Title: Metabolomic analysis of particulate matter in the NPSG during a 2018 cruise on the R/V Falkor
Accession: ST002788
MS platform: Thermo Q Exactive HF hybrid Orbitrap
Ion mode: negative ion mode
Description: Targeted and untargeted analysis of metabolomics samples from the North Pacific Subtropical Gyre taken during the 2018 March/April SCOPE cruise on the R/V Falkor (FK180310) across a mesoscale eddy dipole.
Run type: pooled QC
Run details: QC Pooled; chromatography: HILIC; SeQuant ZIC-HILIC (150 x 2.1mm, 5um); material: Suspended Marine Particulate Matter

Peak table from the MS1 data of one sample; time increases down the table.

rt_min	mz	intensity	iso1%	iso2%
14.12	134.981	5.1e5	-	-
14.12	60.957	2.4e5	-	-
14.12	134.960	1.2e5	-	-
14.14	171.102	1.2e5	-	-
14.14	94.963	1.1e5	-	-
14.15	134.035	4.0e5	-	-
14.15	158.934	3.0e5	-	-
14.15	180.958	2.5e5	-	-
14.15	252.921	1.6e5	-	-
14.17	135.944	1.4e5	-	-
14.17	113.060	9.5e4	-	-
14.18	196.928	1.6e5	-	-
14.18	213.150	1.3e5	-	-
14.20	128.967	1.5e5	-	-
14.20	198.078	1.5e5	-	-
14.20	103.039	1.3e5	-	-
14.20	155.071	1.0e5	-	-
14.21	157.086	1.2e5	-	-
14.21	128.034	1.2e5	-	-
14.23	60.967	6.0e5	-	-
14.23	72.008	9.9e4	-	-
14.24	61.017	5.6e5	-	-
14.26	60.870	4.9e5	-	-
14.26	61.003	2.6e5	-	-
14.26	88.987	2.4e5	-	-
14.28	96.056	9.1e4	-	-
14.31	158.008	1.3e5	-	-
14.32	94.963	1.1e5	-	-
14.32	60.016	9.9e4	-	-
14.32	87.019	9.9e4	-	-
14.34	102.988	3.0e5	-	-
14.34	60.957	2.6e5	-	-
14.35	194.931	3.5e5	-	-
14.35	61.036	2.7e5	-	-
14.35	94.913	2.1e5	-	-
14.35	123.019	1.2e5	-	-
14.35	217.108	8.9e4	-	-
14.38	130.040	5.3e5	-	-
14.38	116.024	2.1e5	-	-
14.38	198.078	2.1e5	-	-
